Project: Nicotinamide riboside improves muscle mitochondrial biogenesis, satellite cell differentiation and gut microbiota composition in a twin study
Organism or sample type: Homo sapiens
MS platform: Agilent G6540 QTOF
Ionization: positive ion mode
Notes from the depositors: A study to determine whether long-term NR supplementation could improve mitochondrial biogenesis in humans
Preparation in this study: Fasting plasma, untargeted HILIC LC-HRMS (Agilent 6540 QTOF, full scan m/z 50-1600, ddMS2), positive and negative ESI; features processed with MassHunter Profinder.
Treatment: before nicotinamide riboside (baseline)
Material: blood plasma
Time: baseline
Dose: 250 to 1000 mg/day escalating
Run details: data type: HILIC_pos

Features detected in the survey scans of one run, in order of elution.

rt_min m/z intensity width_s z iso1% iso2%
1.57 290.285 4.5e2 6 - - -
1.57 500.346 4.4e2 2 - - -
1.57 242.224 4.2e2 4 - - -
1.57 352.322 4.2e2 3 - - -
1.58 506.264 1.6e3 5 - - -
1.58 664.457 1.2e3 103 - - -
1.58 311.314 9.8e2 27 - - -
1.58 566.569 6.0e2 4 - - -
1.58 382.137 5.9e2 2 - - -
1.58 196.146 4.8e2 8 - - -
1.58 632.182 4.7e2 4 - - -
1.58 143.119 4.3e2 4 - - -
1.59 464.283 1.1e3 5 - - -
1.59 347.232 6.3e2 4 - - -
1.59 710.206 4.9e2 54 - - -
1.59 595.260 4.7e2 2 - - -
1.59 181.170 4.0e2 3 - - -
1.59 584.263 3.7e2 24 - - -
1.60 381.341 6.2e2 26 - - -
1.60 198.160 4.1e2 5 - - -
1.61 540.366 1.1e3 7 1 47 -
1.61 500.304 6.3e2 4 - - -
1.61 283.173 4.7e2 3 - - -
1.62 601.471 4.2e2 48 - - -
1.63 466.292 1.2e3 6 - - -
1.63 585.225 7.3e2 7 - - -
1.63 243.206 4.6e2 5 - - -
1.63 62.928 4.2e2 7 - - -
1.64 454.329 1.5e3 4 - - -
1.64 279.131 8.4e2 2 - - -
1.64 628.499 7.4e2 22 - - -
1.64 508.337 7.2e2 3 - - -
1.64 371.166 6.4e2 3 - - -
1.64 309.296 6.0e2 11 - - -
1.64 672.523 3.9e2 10 - - -
1.65 112.050 1.8e3 4 - - -
1.65 274.165 6.2e2 3 - - -
1.65 230.982 5.8e2 6 - - -
1.65 136.049 5.4e2 20 - - -
1.65 245.190 5.3e2 12 - - -
1.65 410.349 4.0e2 4 - - -
1.66 454.374 5.6e2 31 - - -
1.66 679.508 5.5e2 10 - - -
1.66 131.162 4.3e2 6 - - -
1.66 148.112 4.2e2 16 - - -
1.66 292.156 4.1e2 4 - - -
1.67 173.165 6.7e2 3 - - -
1.67 488.309 6.6e2 3 - - -
1.67 924.013 3.8e2 10 - - -
1.67 688.520 3.8e2 6 - - -
1.68 203.064 7.8e2 4 - - -
1.68 312.158 6.5e2 13 - - -
1.68 365.342 6.5e2 11 - - -
1.68 300.202 5.3e2 4 - - -
1.69 337.143 8.7e2 23 - - -
1.69 111.055 5.1e2 4 - - -
1.69 133.075 4.2e2 13 - - -
1.69 199.180 3.9e2 19 - - -
1.70 354.337 4.5e2 10 - - -
1.70 126.110 3.9e2 6 - - -
1.71 143.118 1.9e3 4 - - -
1.71 322.285 7.9e2 6 - - -
1.71 282.281 5.4e2 4 - - -
1.71 538.539 5.3e2 17 - - -
1.71 163.044 5.1e2 4 - - -
1.71 153.137 4.0e2 5 - - -
1.72 245.150 1.5e3 4 - - -
1.72 464.313 1.4e3 4 - - -
1.72 302.196 1.0e3 4 - - -
1.72 372.273 6.9e2 7 - - -
1.72 777.689 6.7e2 4 - - -
1.72 267.133 5.7e2 6 - - -
1.72 289.291 5.5e2 9 - - -
1.72 301.118 5.1e2 6 - - -
1.72 498.400 3.8e2 7 - - -
1.72 585.268 3.7e2 14 - - -
1.73 548.277 1.6e3 4 1 29 20
1.73 391.343 8.4e2 6 - - -
1.73 266.223 7.3e2 13 - - -
1.73 229.199 5.6e2 8 - - -
1.73 484.408 5.2e2 12 - - -
1.73 359.123 4.1e2 12 - - -
1.73 176.142 4.0e2 8 - - -
1.73 346.225 3.7e2 4 - - -
1.74 154.073 7.3e2 4 - - -
1.74 195.148 5.8e2 43 - - -
1.74 132.065 3.8e2 3 - - -
1.75 212.144 1.2e3 17 - - -
1.75 571.461 1.0e3 7 - - -
1.75 351.332 6.6e2 5 - - -
1.75 172.097 5.1e2 13 - - -
1.75 309.299 4.7e2 12 - - -
1.75 346.130 4.0e2 10 - - -
1.76 524.275 7.3e2 5 - - -
1.76 534.314 6.4e2 7 - - -
1.76 89.060 4.6e2 7 - - -
1.76 280.239 3.8e2 9 - - -
1.76 325.204 3.7e2 10 - - -
1.77 462.261 6.0e2 4 - - -
1.77 213.196 5.9e2 10 - - -
